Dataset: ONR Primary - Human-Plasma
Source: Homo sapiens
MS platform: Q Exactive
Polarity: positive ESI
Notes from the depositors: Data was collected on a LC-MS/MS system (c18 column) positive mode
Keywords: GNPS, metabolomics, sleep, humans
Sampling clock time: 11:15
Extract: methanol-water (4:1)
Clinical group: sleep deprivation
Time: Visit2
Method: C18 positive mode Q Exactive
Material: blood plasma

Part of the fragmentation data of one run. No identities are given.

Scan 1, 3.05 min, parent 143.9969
- Dominant (over 60%): 84.960, 122.019
- Major (25 to 60%): 120.024, 102.970
- Minor (5 to 25%): 97.008, 120.981, 79.018
- Trace (up to 5%): 60.958, 134.012, 121.966

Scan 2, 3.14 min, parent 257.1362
- Dominant (over 60%): 257.136
- Minor (5 to 25%): 140.068
- Trace (up to 5%): 177.918, 158.927, 78.886, 100.915, 193.103

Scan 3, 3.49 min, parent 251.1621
- Dominant (over 60%): 251.162
- Minor (5 to 25%): 247.087, 229.074, 154.979, 82.868

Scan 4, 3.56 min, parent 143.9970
- Dominant (over 60%): 84.960, 122.019
- Major (25 to 60%): 120.024
- Minor (5 to 25%): 102.970, 97.008, 120.981
- Trace (up to 5%): 79.018, 78.997, 60.958, 56.965

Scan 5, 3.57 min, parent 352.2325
- Dominant (over 60%): 292.199, 352.233
- Major (25 to 60%): 249.194
- Minor (5 to 25%): 309.037, 91.911, 80.059
- Trace (up to 5%): 104.937, 222.945

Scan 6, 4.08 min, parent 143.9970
- Dominant (over 60%): 84.960, 122.019
- Major (25 to 60%): 120.024, 102.970
- Minor (5 to 25%): 79.018, 97.008, 88.023, 120.981, 60.958, 121.966
- Trace (up to 5%): 56.965, 78.997, 102.013, 104.009

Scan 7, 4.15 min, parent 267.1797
- Dominant (over 60%): 267.179
- Minor (5 to 25%): 207.147, 225.112, 83.022
- Trace (up to 5%): 138.129

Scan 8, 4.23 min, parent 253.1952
- Dominant (over 60%): 253.195
- Minor (5 to 25%): 197.133

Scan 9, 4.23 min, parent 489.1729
- Dominant (over 60%): 443.142
- Major (25 to 60%): 425.131, 172.943, 190.953
- Minor (5 to 25%): 345.173, 444.142, 407.120, 327.164, 172.145, 307.812, 299.768, 91.911, 110.081, 56.965

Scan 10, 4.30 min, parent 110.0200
- Dominant (over 60%): 87.004
- Minor (5 to 25%): 96.009, 67.055
- Trace (up to 5%): 93.070, 72.937, 69.045, 81.070, 55.055, 77.999

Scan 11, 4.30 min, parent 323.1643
- Dominant (over 60%): 300.148
- Major (25 to 60%): 318.159
- Minor (5 to 25%): 282.137, 204.908, 304.225, 126.000, 140.061, 131.064, 91.084

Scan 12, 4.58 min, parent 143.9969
- Dominant (over 60%): 84.960, 122.019
- Major (25 to 60%): 79.018, 121.966, 120.024, 88.023, 102.970
- Minor (5 to 25%): 97.008, 120.981, 56.965, 60.958
- Trace (up to 5%): 103.956, 62.930, 70.013

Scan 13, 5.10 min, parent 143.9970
- Dominant (over 60%): 79.018, 84.960, 121.966, 122.019, 88.023
- Minor (5 to 25%): 120.024, 102.970, 62.929, 70.013, 97.008, 56.965, 103.956, 120.981, 60.958

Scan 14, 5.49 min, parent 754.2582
- Dominant (over 60%): 299.139
- Minor (5 to 25%): 286.131, 300.142, 450.115, 329.096, 584.265
- Trace (up to 5%): 317.094, 366.956, 324.931, 620.323, 265.726, 89.862, 180.051, 139.079

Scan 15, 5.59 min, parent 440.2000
- Dominant (over 60%): 440.202
- Minor (5 to 25%): 275.201, 277.216

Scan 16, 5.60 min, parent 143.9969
- Dominant (over 60%): 79.018, 121.966, 88.023, 84.960
- Major (25 to 60%): 122.019
- Minor (5 to 25%): 102.970, 120.024, 56.965, 62.929, 70.013, 97.007, 103.956, 60.958, 120.981

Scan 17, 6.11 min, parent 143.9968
- Dominant (over 60%): 79.018, 121.966, 88.023
- Major (25 to 60%): 84.960, 122.019
- Minor (5 to 25%): 56.965, 62.929, 120.024, 102.970, 70.013, 120.965
- Trace (up to 5%): 103.956, 97.008, 120.980

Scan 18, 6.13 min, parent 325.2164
- Dominant (over 60%): 325.214
- Major (25 to 60%): 121.101, 133.065, 93.070, 147.080, 135.117, 107.085
- Minor (5 to 25%): 161.132, 307.203, 79.055, 107.049, 121.065, 105.070, 81.070

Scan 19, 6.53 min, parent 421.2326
- Dominant (over 60%): 421.230
- Major (25 to 60%): 146.982, 321.145
- Minor (5 to 25%): 221.055
- Trace (up to 5%): 203.043

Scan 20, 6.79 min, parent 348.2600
- Dominant (over 60%): 151.039
- Major (25 to 60%): 329.249
- Minor (5 to 25%): 330.252, 107.049, 179.070, 175.075, 100.949, 161.060
- Trace (up to 5%): 153.870, 55.970

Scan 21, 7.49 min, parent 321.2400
- Dominant (over 60%): 321.240
- Minor (5 to 25%): 274.854, 262.993, 313.719, 193.858, 135.941, 62.012

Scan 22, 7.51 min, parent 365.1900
- Dominant (over 60%): 301.145, 319.157
- Major (25 to 60%): 299.130
- Minor (5 to 25%): 281.120, 279.104, 283.134, 302.146, 320.159
- Trace (up to 5%): 360.243, 337.169, 163.189, 229.287, 234.169, 203.781

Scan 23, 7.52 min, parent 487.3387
- Dominant (over 60%): 487.340
- Major (25 to 60%): 451.302
- Minor (5 to 25%): 90.977, 469.320, 91.912, 329.173, 105.011, 270.995, 172.941

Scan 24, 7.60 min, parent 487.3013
- Dominant (over 60%): 375.172
- Major (25 to 60%): 319.109, 57.070, 263.047
- Minor (5 to 25%): 451.300, 431.233
- Trace (up to 5%): 376.176, 338.260, 220.211, 475.202, 194.896

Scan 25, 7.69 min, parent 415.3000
- Dominant (over 60%): 376.319
- Major (25 to 60%): 377.322
- Minor (5 to 25%): 119.085, 378.325, 112.889, 319.295, 316.867, 179.082
- Trace (up to 5%): 69.103

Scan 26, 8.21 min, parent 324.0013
- Dominant (over 60%): 264.989
- Major (25 to 60%): 198.954, 324.002
- Minor (5 to 25%): 196.998, 212.971, 181.951, 239.009, 80.948, 158.959, 195.967, 91.912, 282.323, 107.058, 117.141

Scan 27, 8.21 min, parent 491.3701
- Dominant (over 60%): 491.371
- Major (25 to 60%): 57.070
- Minor (5 to 25%): 149.095, 379.167, 435.229, 323.103, 267.040, 268.138
- Trace (up to 5%): 441.832, 390.945, 385.018, 191.105

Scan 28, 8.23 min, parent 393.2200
- Dominant (over 60%): 329.177
- Major (25 to 60%): 347.188, 309.150
- Minor (5 to 25%): 311.167, 327.161, 307.134, 330.180, 348.192
- Trace (up to 5%): 352.193, 325.144, 91.914

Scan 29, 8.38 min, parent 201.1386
- Dominant (over 60%): 201.138
- Trace (up to 5%): 117.959, 106.017, 188.994

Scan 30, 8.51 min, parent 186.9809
- Dominant (over 60%): 88.021, 122.965
- Minor (5 to 25%): 83.086, 101.123

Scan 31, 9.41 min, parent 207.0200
- Dominant (over 60%): 115.964
- Major (25 to 60%): 133.975
- Minor (5 to 25%): 165.114, 184.002
- Trace (up to 5%): 165.992, 116.972, 124.087, 116.053, 148.087, 156.991

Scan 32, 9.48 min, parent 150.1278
- Dominant (over 60%): 150.128
- Minor (5 to 25%): 150.066, 150.102
- Trace (up to 5%): 150.092

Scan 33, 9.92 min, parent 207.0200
- Dominant (over 60%): 115.964
- Major (25 to 60%): 133.975
- Minor (5 to 25%): 184.001, 165.991
- Trace (up to 5%): 116.972, 156.991

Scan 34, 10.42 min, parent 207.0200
- Dominant (over 60%): 115.964
- Major (25 to 60%): 133.975
- Minor (5 to 25%): 184.001, 165.991
- Trace (up to 5%): 116.972, 156.991

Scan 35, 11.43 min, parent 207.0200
- Dominant (over 60%): 115.964
- Major (25 to 60%): 133.975
- Minor (5 to 25%): 184.001, 116.972
- Trace (up to 5%): 165.992, 156.990

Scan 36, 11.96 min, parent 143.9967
- Dominant (over 60%): 121.966, 79.018, 84.960
- Major (25 to 60%): 88.023, 120.965, 122.019
- Minor (5 to 25%): 62.929, 102.970, 56.965, 70.013, 103.955, 60.958, 120.980, 61.928

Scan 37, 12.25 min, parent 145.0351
- Dominant (over 60%): 122.019
- Major (25 to 60%): 121.966
- Minor (5 to 25%): 84.960, 97.008, 62.929
- Trace (up to 5%): 102.970, 103.956, 120.981, 145.036, 104.008
